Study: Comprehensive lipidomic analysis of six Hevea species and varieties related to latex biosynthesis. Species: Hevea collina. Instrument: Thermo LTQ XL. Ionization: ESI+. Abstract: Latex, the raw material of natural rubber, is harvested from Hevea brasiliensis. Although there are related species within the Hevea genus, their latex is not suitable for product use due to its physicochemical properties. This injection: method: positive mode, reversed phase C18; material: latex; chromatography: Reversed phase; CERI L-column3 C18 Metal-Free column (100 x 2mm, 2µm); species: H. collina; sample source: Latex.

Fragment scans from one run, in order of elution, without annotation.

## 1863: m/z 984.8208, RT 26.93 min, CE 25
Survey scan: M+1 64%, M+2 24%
106.9085, 11
155.0484, 11
159.8771, 14
221.9754, 14
260.0640, 12
291.2300, 100
631.5381, 22
669.3827, 13
775.3511, 13
806.8027, 14
932.1071, 13
937.7571, 17
939.7466, 34

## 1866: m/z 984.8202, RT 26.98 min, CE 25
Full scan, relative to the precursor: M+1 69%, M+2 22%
167.8652, 10
202.9445, 10
265.8581, 11
291.2337, 100
377.0333, 12
463.7825, 10
532.1031, 12
569.3150, 11
574.5297, 10
629.2931, 13
631.5295, 23
712.0668, 10
939.7606, 21
982.8162, 15

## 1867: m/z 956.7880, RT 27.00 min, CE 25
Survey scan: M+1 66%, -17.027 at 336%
106.0865, 5
291.2307, 49
292.2341, 29
305.2464, 65
306.2498, 39
347.2565, 7
361.2724, 8
631.5248, 8
632.5298, 15
645.5435, 6
646.5480, 12
670.5079, 11
954.7811, 100
956.7944, 7

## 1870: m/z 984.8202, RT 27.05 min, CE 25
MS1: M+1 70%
136.1142, 19
148.1299, 24
285.9368, 25
291.2312, 100
292.2329, 36
305.2459, 29
345.6751, 19
377.6878, 19
471.1934, 22
532.2363, 17
544.9389, 21
734.4638, 18
982.8161, 45

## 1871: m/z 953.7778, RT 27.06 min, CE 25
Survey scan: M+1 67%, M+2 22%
105.9752, 5
291.2310, 73
305.2465, 100
347.2567, 11
361.2722, 12
631.5267, 20
645.5415, 19
663.5518, 2
669.5060, 19
951.7672, 4
953.7766, 94

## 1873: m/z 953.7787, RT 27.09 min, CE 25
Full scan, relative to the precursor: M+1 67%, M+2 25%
105.9751, 5
165.1266, 3
291.2309, 75
305.2464, 100
347.2568, 10
361.2726, 13
631.5265, 17
645.5414, 19
663.5511, 2
669.5057, 17
951.7665, 3
953.7764, 88

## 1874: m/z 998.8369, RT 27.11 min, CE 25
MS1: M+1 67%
164.0177, 41
184.0867, 41
203.2514, 42
236.1224, 41
278.2430, 42
291.2346, 100
304.2575, 41
417.1419, 39
422.2584, 41
512.5779, 43
635.8055, 45
784.7439, 46
842.0861, 41
983.3699, 43

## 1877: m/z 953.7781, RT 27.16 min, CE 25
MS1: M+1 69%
105.9752, 5
165.1266, 2
291.2310, 75
305.2465, 100
347.2568, 11
361.2727, 13
631.5272, 20
645.5417, 20
663.5497, 2
669.5058, 17
950.7149, 3
951.7620, 3
953.7769, 97

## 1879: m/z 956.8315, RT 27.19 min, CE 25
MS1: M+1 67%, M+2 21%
106.0866, 5
291.2309, 67
292.2340, 37
305.2463, 78
306.2497, 48
347.2567, 8
361.2718, 9
631.5270, 7
632.5295, 14
645.5420, 7
646.5463, 18
669.5043, 5
670.5087, 14
954.7809, 100

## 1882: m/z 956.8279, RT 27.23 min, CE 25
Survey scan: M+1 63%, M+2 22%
291.2310, 76
292.2343, 37
305.2464, 81
306.2497, 47
347.2569, 11
361.2730, 9
603.5314, 8
631.5268, 9
632.5288, 13
645.5427, 8
646.5460, 16
670.5090, 14
911.7683, 10
954.7812, 100

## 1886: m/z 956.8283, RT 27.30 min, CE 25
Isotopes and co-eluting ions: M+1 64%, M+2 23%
291.2306, 92
292.2339, 34
305.2462, 85
306.2495, 43
347.2565, 15
603.5307, 21
627.4937, 13
631.5264, 15
632.5312, 17
645.5431, 9
646.5471, 17
670.5068, 12
911.7628, 26
954.7811, 100

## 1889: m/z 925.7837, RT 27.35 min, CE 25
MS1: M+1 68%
102.8647, 5
109.1004, 2
121.1005, 2
265.2512, 2
291.2314, 2
305.2466, 84
361.2725, 13
603.5320, 28
641.5112, 9
643.5269, 22
645.5422, 6
661.5382, 3
923.7669, 3
925.7819, 100

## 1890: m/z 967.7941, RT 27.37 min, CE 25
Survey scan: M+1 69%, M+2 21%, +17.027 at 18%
291.2310, 23
305.2466, 100
319.2611, 4
347.2570, 5
361.2720, 9
645.5427, 16
655.4821, 2
659.5605, 6
683.5248, 7
965.7653, 3
967.7945, 64

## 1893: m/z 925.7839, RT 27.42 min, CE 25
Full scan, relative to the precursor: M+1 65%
102.8647, 5
109.1005, 3
265.2509, 2
291.2314, 3
305.2464, 89
361.2725, 13
603.5319, 29
641.5110, 13
643.5270, 16
645.5410, 12
661.5396, 3
663.5568, 2
923.7695, 3
925.7815, 100

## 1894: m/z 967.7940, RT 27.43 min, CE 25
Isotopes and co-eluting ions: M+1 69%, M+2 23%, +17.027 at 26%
291.2307, 100
305.2461, 66
319.2610, 5
329.2477, 3
347.2567, 18
361.2720, 7
645.5416, 12
655.4907, 15
659.5575, 34
683.5212, 7
965.7571, 4
967.7921, 68

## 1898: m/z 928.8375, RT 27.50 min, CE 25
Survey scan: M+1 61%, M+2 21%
291.2303, 15
305.2459, 100
306.2492, 31
333.0735, 10
361.2724, 13
603.5308, 25
604.5358, 17
641.5107, 14
642.5136, 12
643.5267, 15
644.5289, 8
645.5385, 11
925.7807, 52
926.7845, 81

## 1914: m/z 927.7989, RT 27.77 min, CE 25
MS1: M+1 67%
103.0887, 5
109.1005, 2
265.2520, 2
291.2324, 2
305.2466, 65
333.0742, 3
361.2726, 11
605.5483, 24
643.5273, 18
645.5415, 15
663.5525, 3
909.2325, 3
925.7821, 6
927.7975, 100

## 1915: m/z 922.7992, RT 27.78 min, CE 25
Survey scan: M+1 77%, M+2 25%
106.9170, 35
143.0315, 34
239.7668, 36
243.8265, 37
343.2474, 33
346.2630, 38
370.0653, 38
538.2362, 44
607.5396, 41
866.2020, 41
922.7977, 100

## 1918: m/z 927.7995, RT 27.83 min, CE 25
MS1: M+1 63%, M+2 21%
103.0886, 5
265.2532, 3
291.2303, 4
305.2464, 82
333.0747, 6
361.2724, 12
605.5478, 26
643.5267, 18
645.5414, 16
661.5319, 2
663.5516, 3
909.2289, 5
925.7812, 7
927.7968, 100

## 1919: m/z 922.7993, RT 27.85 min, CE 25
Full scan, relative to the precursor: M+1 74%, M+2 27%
125.9064, 96
128.0703, 73
161.9494, 91
216.0529, 81
251.7511, 87
345.2260, 86
507.5639, 100
903.2061, 83
915.3024, 91

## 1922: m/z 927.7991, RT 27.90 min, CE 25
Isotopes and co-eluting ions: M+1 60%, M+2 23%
103.0883, 5
291.2288, 4
305.2463, 69
306.2492, 5
333.0738, 14
361.2732, 9
605.5483, 25
619.5663, 2
643.5277, 17
645.5416, 16
909.2335, 10
910.2307, 3
925.7739, 6
927.7968, 100

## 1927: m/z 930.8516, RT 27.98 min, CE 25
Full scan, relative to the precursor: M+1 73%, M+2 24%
305.2462, 69
306.2502, 33
333.0736, 23
361.2715, 12
599.5005, 62
600.5031, 28
606.5531, 15
629.5482, 16
631.5630, 98
632.5679, 45
633.5756, 18
644.5322, 17
910.2354, 19
928.8026, 100

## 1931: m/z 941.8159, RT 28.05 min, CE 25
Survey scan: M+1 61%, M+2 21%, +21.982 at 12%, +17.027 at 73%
111.1128, 4
123.1168, 4
265.2508, 5
291.2308, 100
292.2361, 5
305.2462, 5
342.3707, 4
347.2563, 23
629.5099, 45
630.5154, 4
633.5788, 63
659.5575, 41
939.7981, 5
941.8141, 43

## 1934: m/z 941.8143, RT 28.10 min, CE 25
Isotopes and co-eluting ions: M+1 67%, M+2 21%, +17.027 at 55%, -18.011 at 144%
143.8499, 4
150.8714, 4
170.2038, 4
291.2305, 100
305.2443, 5
329.2455, 4
347.2560, 27
383.8788, 4
629.5109, 48
633.5789, 59
655.3434, 4
659.5607, 36
939.7896, 7
941.8125, 49

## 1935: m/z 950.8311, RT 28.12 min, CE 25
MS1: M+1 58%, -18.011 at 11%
188.1000, 85
214.7630, 90
241.1751, 87
379.0836, 83
409.7413, 100
500.8137, 86
580.0182, 79
661.4180, 81
734.2417, 90
742.4084, 80
750.1589, 84
868.5126, 83
921.6193, 85
948.7493, 95

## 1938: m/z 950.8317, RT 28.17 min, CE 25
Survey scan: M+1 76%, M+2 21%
105.8727, 66
124.8383, 61
427.2627, 64
495.5597, 80
572.0562, 65
715.3887, 76
891.7611, 68
909.1678, 100
927.3099, 72

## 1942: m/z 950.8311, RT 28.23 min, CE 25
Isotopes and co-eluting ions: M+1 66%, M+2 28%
232.0911, 74
291.2304, 100
379.2120, 60
382.1242, 65
388.1003, 62
602.5739, 63
742.3769, 65
915.4055, 68

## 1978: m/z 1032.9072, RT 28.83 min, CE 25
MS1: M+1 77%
132.8602, 80
200.8601, 81
225.7405, 74
229.9472, 68
286.8196, 83
426.8007, 84
546.6136, 71
626.2170, 77
777.7389, 81
859.2693, 72
921.1564, 85
1032.9062, 100

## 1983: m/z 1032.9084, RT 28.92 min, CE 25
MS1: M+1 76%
129.0384, 97
176.1540, 90
317.3726, 90
387.7515, 85
415.2010, 92
577.1062, 100
628.6639, 98
951.5005, 97
1004.7745, 84

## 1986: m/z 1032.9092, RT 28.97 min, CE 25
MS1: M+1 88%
233.8439, 77
244.7530, 100
265.1107, 79
272.3228, 76
418.8415, 74
440.4703, 86
468.4021, 72
716.0516, 78
842.4891, 69
884.2742, 67

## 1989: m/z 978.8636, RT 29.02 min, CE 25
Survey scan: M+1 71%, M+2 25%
107.0850, 27
149.1307, 29
153.0900, 36
167.1562, 23
213.0519, 55
243.2083, 28
291.2303, 100
305.2462, 96
401.2997, 30
440.3731, 26
487.3199, 28
782.7343, 24
952.9430, 23
976.2703, 35

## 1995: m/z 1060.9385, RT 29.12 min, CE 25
107.1013, 95
159.9096, 98
304.7694, 87
325.2203, 91
366.4077, 94
404.8023, 100
406.3794, 97
439.1636, 94
691.3297, 99

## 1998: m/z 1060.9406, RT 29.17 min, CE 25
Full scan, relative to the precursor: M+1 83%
124.9270, 78
198.8732, 79
211.9467, 87
232.7643, 93
339.0784, 100
383.4160, 71
577.9852, 88
724.8388, 73
772.3895, 87
775.5548, 94
816.3470, 89

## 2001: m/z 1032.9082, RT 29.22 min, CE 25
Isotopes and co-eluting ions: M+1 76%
109.1004, 93
121.1009, 68
123.1162, 92
135.1165, 64
149.1312, 94
151.0751, 58
153.0914, 56
163.1481, 44
175.1477, 40
177.1639, 42
191.1061, 67
415.3212, 60
455.3525, 78
1032.9082, 100

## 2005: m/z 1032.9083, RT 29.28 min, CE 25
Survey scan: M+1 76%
109.1006, 100
123.1163, 77
139.8298, 54
149.1303, 86
191.1063, 69
197.2492, 55
197.9866, 58
219.1382, 67
270.0717, 56
455.3520, 77
531.5377, 55
546.2279, 60
795.2134, 54
1032.8954, 57

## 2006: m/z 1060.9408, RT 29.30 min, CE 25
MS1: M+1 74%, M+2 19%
159.9669, 96
231.1622, 72
298.9072, 93
355.2194, 100
360.9834, 93
366.7343, 90
382.6916, 90
644.6959, 78

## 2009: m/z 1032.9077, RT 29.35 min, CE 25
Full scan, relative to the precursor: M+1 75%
124.9953, 88
179.8907, 85
180.8250, 83
246.8491, 77
331.8171, 87
563.1434, 100
865.3470, 74

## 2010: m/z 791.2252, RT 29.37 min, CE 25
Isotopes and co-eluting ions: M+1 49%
121.0275, 81
213.0530, 52
214.0564, 6
321.0469, 7
327.3220, 6
353.0659, 5
409.1033, 7
478.7016, 5
500.4152, 6
514.9828, 6
657.9587, 5
697.1784, 16
789.2058, 37
791.2225, 100

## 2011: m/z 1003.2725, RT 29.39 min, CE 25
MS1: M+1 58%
107.0125, 5
121.0276, 34
218.9314, 5
296.9778, 6
344.0245, 5
390.2263, 6
409.1049, 38
410.1152, 5
444.8530, 5
469.1617, 9
524.3199, 5
985.2594, 100
986.2374, 6

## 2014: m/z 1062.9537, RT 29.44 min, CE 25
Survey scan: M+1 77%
203.0099, 87
269.7000, 93
304.9746, 92
344.8115, 84
397.2239, 80
474.0422, 100
721.0545, 95
874.3713, 90
1027.2057, 89
1040.4534, 100

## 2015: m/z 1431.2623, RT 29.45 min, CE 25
100.0277, 52
240.1145, 50
297.1996, 54
508.8973, 47
607.4184, 64
635.3486, 51
662.4372, 46
742.9792, 51
750.4861, 55
1106.4795, 50
1106.5994, 50
1129.8977, 100
1174.6838, 58
1229.0454, 59

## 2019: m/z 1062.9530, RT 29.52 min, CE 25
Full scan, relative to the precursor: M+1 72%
108.0830, 88
131.9869, 84
192.2173, 82
195.8734, 83
231.2155, 79
288.1980, 94
318.7499, 86
449.6704, 82
527.7100, 90
643.8004, 100
867.4713, 80
875.0038, 87

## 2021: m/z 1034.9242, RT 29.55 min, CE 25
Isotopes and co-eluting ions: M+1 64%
109.1002, 76
111.1173, 47
121.1003, 45
123.1153, 46
135.1165, 50
137.1326, 60
149.1325, 96
153.0905, 100
167.1373, 46
205.1204, 54
246.1909, 45
457.3673, 68
732.4619, 49
1034.9207, 72

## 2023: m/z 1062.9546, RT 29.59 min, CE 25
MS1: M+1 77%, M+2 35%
127.9915, 68
154.8168, 89
167.1727, 87
260.2047, 75
450.1403, 90
455.9217, 89
708.6730, 100
722.6679, 81
773.7062, 85
853.6192, 80
882.0111, 85
982.8900, 79

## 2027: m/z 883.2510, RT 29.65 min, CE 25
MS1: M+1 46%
121.0278, 82
123.9305, 9
172.0237, 11
206.7676, 10
213.0536, 70
337.0796, 9
347.4279, 8
356.0511, 8
493.1708, 10
697.1859, 34
883.2487, 100

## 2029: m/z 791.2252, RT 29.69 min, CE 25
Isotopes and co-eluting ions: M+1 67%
121.0277, 73
213.0538, 53
232.9694, 6
266.7512, 6
299.7836, 6
384.1930, 5
409.1127, 7
470.3174, 5
555.4120, 5
565.4358, 5
586.2361, 6
697.1851, 11
789.2073, 35
791.2241, 100

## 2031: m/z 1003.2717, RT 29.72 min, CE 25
121.0278, 30
204.0730, 5
389.9072, 5
400.0198, 5
409.1068, 29
427.1187, 7
456.9636, 5
469.1639, 17
745.8718, 5
769.8407, 4
773.6771, 5
865.2392, 5
985.2597, 100
986.2661, 5

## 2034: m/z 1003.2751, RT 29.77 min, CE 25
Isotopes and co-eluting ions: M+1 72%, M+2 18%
121.0277, 26
153.0601, 5
208.2587, 5
311.2817, 4
350.0745, 4
409.1053, 36
469.1672, 8
676.1807, 4
758.6376, 5
801.7963, 4
835.6313, 5
985.2607, 100

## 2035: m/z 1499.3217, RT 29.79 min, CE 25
106.9252, 55
113.1333, 55
207.9563, 52
242.2535, 51
507.5680, 66
561.4926, 69
622.2126, 52
777.9347, 60
836.9677, 52
943.6437, 62
1105.6058, 52
1129.8713, 100
1241.8741, 60
1482.9182, 54

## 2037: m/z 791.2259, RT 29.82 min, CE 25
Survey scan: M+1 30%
102.8991, 6
105.0409, 6
121.0277, 75
137.9555, 6
193.0012, 6
213.0536, 70
262.9174, 5
457.5006, 6
484.3376, 6
531.0228, 7
697.1871, 14
773.2154, 8
789.2071, 32
791.2238, 100

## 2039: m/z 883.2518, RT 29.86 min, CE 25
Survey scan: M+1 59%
121.0277, 87
157.9462, 11
202.9075, 11
206.7646, 9
213.0542, 79
214.0561, 9
279.1777, 10
422.7247, 9
432.3719, 9
436.3409, 11
628.0284, 9
688.6361, 10
697.1814, 36
883.2503, 100

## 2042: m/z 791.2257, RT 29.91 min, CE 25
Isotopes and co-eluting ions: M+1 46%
121.0278, 72
151.1434, 7
174.1453, 6
213.0542, 60
270.8872, 7
327.8987, 7
409.0965, 8
496.1354, 7
549.6985, 6
697.1764, 11
716.1295, 7
773.2037, 7
789.2070, 29
791.2245, 100

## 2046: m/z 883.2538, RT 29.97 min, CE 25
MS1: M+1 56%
121.0278, 68
213.0541, 45
228.9133, 9
279.7011, 9
285.2794, 9
377.7953, 9
515.3981, 8
584.7750, 10
586.7104, 7
611.0571, 10
697.1796, 28
738.9470, 9
883.2482, 100

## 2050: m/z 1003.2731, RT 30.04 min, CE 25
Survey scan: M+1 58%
117.0556, 4
121.0276, 25
143.0458, 5
165.9400, 5
209.2112, 5
225.9073, 5
404.8079, 5
409.1051, 38
469.1627, 9
645.1385, 5
761.9968, 5
848.1550, 5
985.2587, 100

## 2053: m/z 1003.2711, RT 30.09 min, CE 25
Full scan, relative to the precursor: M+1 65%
121.0277, 30
121.9266, 5
162.1104, 5
264.1273, 5
301.0056, 5
310.3042, 6
394.3332, 5
409.1046, 39
416.1250, 6
469.1622, 19
472.7701, 5
529.4447, 5
611.3147, 5
985.2584, 100

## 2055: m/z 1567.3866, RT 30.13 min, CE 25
104.4195, 68
115.8136, 73
127.7225, 64
128.7735, 65
244.3886, 64
247.4548, 70
313.6377, 67
416.2305, 71
520.0842, 66
725.7627, 65
1106.6780, 80
1129.9468, 100
1385.1432, 67
1558.5693, 75

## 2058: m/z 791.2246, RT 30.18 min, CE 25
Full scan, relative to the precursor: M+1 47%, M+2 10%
120.9059, 6
121.0277, 89
124.0455, 5
213.0536, 58
297.9072, 6
432.8459, 6
473.6844, 7
526.1200, 5
544.5716, 6
557.0961, 6
642.6214, 6
697.1830, 18
789.2073, 38
791.2238, 100

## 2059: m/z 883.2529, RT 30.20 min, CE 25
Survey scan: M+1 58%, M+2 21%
121.0277, 74
174.0353, 7
213.0537, 63
274.0248, 8
288.7122, 9
364.2229, 9
497.3845, 7
685.3070, 9
697.1787, 39
789.2139, 13
883.2506, 100

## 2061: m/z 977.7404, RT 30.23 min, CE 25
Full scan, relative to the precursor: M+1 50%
176.0542, 18
213.0541, 100
258.2543, 19
291.2318, 32
305.2470, 22
311.0057, 16
501.0291, 17
581.6953, 20
974.4811, 18
975.2580, 41
977.7471, 42

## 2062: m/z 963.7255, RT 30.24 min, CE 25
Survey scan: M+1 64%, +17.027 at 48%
103.9067, 20
136.8980, 18
171.8853, 20
206.8186, 20
291.2303, 100
330.7314, 18
349.1313, 19
353.0407, 19
368.2757, 18
655.4879, 37
727.3013, 20
848.6304, 22
858.5387, 19

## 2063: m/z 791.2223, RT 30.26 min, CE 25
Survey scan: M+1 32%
113.9577, 6
121.0277, 79
213.0230, 6
213.0539, 63
286.3559, 6
409.1034, 8
656.5594, 7
697.1854, 18
789.2103, 36
791.2229, 100

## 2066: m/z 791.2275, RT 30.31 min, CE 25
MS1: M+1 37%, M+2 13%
114.9291, 7
121.0277, 100
197.0592, 12
213.0537, 57
214.0576, 10
364.9701, 7
424.6754, 7
424.8234, 6
601.4592, 7
603.1923, 7
697.1775, 13
784.9680, 7
789.2086, 39
791.2224, 95

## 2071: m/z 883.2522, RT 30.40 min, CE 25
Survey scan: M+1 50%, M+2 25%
121.0278, 86
157.9054, 10
166.0398, 11
213.0537, 100
215.1671, 9
505.2705, 11
613.4421, 9
665.9841, 12
697.1829, 39
772.8423, 12
819.1573, 11
845.3366, 11
883.2493, 97

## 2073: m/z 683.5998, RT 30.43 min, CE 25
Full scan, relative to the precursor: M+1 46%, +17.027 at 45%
104.0842, 5
104.8719, 4
115.0208, 12
143.0157, 100
161.0257, 14
203.0729, 34
413.3087, 41
478.0850, 5
478.8794, 6
482.9686, 5
483.7251, 5
505.3143, 5
621.9205, 5
653.8834, 6

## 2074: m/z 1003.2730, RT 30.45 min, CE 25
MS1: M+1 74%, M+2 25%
100.0527, 5
121.0275, 30
187.0946, 5
187.9168, 5
409.1059, 40
469.1609, 9
544.1369, 7
629.6199, 6
785.3662, 5
838.2590, 7
985.2593, 100

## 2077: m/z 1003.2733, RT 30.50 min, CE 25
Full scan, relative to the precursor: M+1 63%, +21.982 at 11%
108.0878, 6
121.0278, 29
164.1982, 5
300.9775, 6
326.8843, 5
409.1045, 43
469.1638, 20
602.3214, 5
626.1442, 6
627.1455, 5
792.6730, 6
985.2617, 100

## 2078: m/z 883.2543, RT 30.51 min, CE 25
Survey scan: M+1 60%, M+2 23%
121.0277, 100
145.0959, 12
152.9724, 13
209.0851, 10
213.0539, 93
234.8870, 11
411.9807, 12
536.1972, 11
549.4000, 12
576.0054, 11
697.1851, 39
729.4889, 11
820.3176, 11
883.2474, 93

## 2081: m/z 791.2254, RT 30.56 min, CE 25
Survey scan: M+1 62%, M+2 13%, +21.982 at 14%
121.0276, 71
162.8662, 5
213.0536, 46
220.9603, 6
354.9371, 6
409.1030, 8
437.0144, 6
502.3833, 7
697.1848, 15
716.8565, 6
789.2075, 25
791.2239, 100

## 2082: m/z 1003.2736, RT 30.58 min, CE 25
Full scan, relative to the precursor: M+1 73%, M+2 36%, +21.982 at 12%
121.0278, 26
176.8525, 8
188.1678, 7
202.0943, 8
216.7947, 8
259.8168, 8
355.7460, 8
409.1040, 43
469.1624, 10
489.3887, 8
496.8658, 8
669.9203, 9
844.6208, 8
985.2582, 100

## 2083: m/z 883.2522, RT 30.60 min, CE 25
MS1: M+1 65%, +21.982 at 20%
121.0279, 58
125.0553, 13
213.0534, 75
487.1494, 14
543.9003, 13
635.2289, 11
697.1842, 23
729.5789, 13
819.4844, 11
883.2497, 100

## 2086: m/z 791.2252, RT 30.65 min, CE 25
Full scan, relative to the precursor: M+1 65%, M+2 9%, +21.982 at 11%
121.0277, 100
196.9191, 10
213.0535, 66
320.2258, 9
323.1582, 9
639.9014, 10
697.1841, 17
742.1425, 9
789.2054, 32
791.2225, 90

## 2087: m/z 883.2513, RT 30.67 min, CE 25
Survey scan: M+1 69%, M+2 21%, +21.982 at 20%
117.9099, 17
121.0277, 100
213.0536, 85
377.1787, 16
382.8633, 18
473.8389, 16
599.4293, 16
640.4576, 18
690.8929, 17
697.1810, 44
704.8004, 17
711.9543, 19
822.2525, 21
883.2500, 98

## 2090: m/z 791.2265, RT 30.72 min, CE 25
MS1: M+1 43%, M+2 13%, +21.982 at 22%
121.0278, 100
213.0536, 61
214.7922, 12
228.0229, 11
314.8816, 10
434.5016, 12
438.0022, 14
446.1027, 11
508.0077, 10
508.0631, 12
594.4410, 11
600.6893, 12
789.2083, 44
791.2244, 99

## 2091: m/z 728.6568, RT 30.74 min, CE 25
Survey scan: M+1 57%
156.8588, 79
260.2047, 88
286.2496, 77
297.2534, 82
305.0574, 76
312.8919, 84
357.1699, 81
412.7365, 75
444.8140, 100

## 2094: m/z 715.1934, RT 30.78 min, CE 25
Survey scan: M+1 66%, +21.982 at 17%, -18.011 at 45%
121.0277, 100
131.1511, 13
139.0210, 12
161.1330, 12
194.7971, 12
201.9180, 20
335.2698, 13
487.1749, 14
528.5137, 12
568.9097, 15
588.9625, 13
607.1760, 13
621.9866, 14
697.1839, 88

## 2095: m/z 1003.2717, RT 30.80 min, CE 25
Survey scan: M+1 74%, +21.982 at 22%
121.0276, 38
142.9079, 17
254.1652, 15
264.2518, 16
282.2372, 16
409.1014, 66
503.2795, 18
507.3087, 16
550.5144, 15
652.2845, 15
693.6810, 16
715.3256, 16
901.1357, 17
985.2608, 100

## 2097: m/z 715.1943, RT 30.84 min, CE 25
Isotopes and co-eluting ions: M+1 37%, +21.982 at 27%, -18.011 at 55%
121.0277, 82
174.2267, 9
244.7699, 14
363.7207, 13
369.1883, 13
409.1003, 14
430.2618, 13
437.1614, 12
488.8933, 12
697.1821, 100
710.3406, 11
713.2205, 16

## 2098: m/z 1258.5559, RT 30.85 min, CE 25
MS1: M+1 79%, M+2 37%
129.9238, 69
464.1917, 70
586.9980, 87
672.1616, 70
692.6072, 76
708.6297, 71
872.7064, 68
907.5419, 74
1006.5110, 74
1021.5020, 90
1125.1936, 77
1129.9037, 100
1212.4656, 79
1215.9604, 70

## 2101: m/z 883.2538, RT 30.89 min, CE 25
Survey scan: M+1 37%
102.1257, 15
117.9491, 19
121.0277, 55
213.0538, 55
322.3357, 18
324.3708, 17
385.3667, 20
837.7613, 22
883.2511, 100

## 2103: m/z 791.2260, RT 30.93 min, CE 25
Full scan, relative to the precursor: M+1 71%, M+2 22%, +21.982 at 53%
121.0275, 67
137.9497, 12
161.7988, 12
213.0535, 48
253.7622, 14
262.2724, 14
278.2005, 13
285.7842, 16
296.3457, 13
369.3161, 18
381.8699, 14
789.2050, 25
791.2255, 100

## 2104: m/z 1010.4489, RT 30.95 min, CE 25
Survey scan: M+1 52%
130.0961, 70
168.2043, 74
243.7652, 100
249.7667, 82
490.6646, 77
495.9092, 80
582.2567, 72
746.8057, 81
870.6168, 77
949.2027, 66
996.8463, 87

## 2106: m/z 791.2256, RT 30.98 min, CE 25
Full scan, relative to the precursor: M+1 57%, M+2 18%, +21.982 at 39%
103.8805, 12
121.0276, 67
133.1657, 13
213.0527, 31
318.3026, 15
334.3245, 20
489.3531, 15
508.6093, 14
542.0842, 13
559.4053, 14
563.1464, 15
627.2175, 14
791.2239, 100

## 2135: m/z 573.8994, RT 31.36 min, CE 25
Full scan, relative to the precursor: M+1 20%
102.1200, 90
109.8434, 90
151.1721, 86
156.8466, 76
190.9774, 83
296.2303, 93
325.9384, 97
363.7717, 87
405.3001, 100
430.7504, 94

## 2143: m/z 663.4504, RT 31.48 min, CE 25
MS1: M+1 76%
109.9461, 97
252.1556, 100
265.9233, 85
285.7219, 96
323.3780, 95
419.7856, 91
459.0473, 80

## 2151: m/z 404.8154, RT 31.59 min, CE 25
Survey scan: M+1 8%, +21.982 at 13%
102.9735, 97
114.0681, 62
114.0729, 65
308.1503, 100

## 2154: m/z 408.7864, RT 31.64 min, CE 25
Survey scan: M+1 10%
108.9628, 22
162.2002, 22
191.0227, 21
203.8739, 24
230.1646, 22
253.0024, 23
274.1885, 21
291.7210, 20
318.7937, 37
336.8028, 78
345.2943, 20
378.8484, 100
398.9201, 23
408.7886, 71

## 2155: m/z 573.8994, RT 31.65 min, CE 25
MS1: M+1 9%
105.0704, 77
109.8725, 70
181.9494, 97
197.0421, 100
218.2050, 83
223.1985, 99
237.8762, 75
324.2149, 87
507.6989, 95
548.7961, 73

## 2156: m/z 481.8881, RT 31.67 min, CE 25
122.9735, 92
138.1263, 75
171.9485, 84
202.9550, 92
264.2810, 100
370.0552, 89

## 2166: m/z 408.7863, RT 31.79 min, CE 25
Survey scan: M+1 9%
117.9890, 86
148.9966, 97
156.2594, 93
160.0641, 95
233.3005, 78
263.3997, 100
401.6110, 94

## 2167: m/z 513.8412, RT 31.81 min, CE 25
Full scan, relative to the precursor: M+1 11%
100.6415, 82
103.2278, 95
106.0201, 80
109.8325, 99
113.2964, 75
113.7185, 81
116.2829, 84
132.4566, 84
155.9043, 90
166.6205, 90
169.3883, 88
185.6804, 100
247.7359, 92
426.6270, 97

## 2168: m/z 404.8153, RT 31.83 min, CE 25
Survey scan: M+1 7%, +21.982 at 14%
110.0160, 74
112.9366, 83
152.1237, 84
171.1383, 71
256.7909, 100
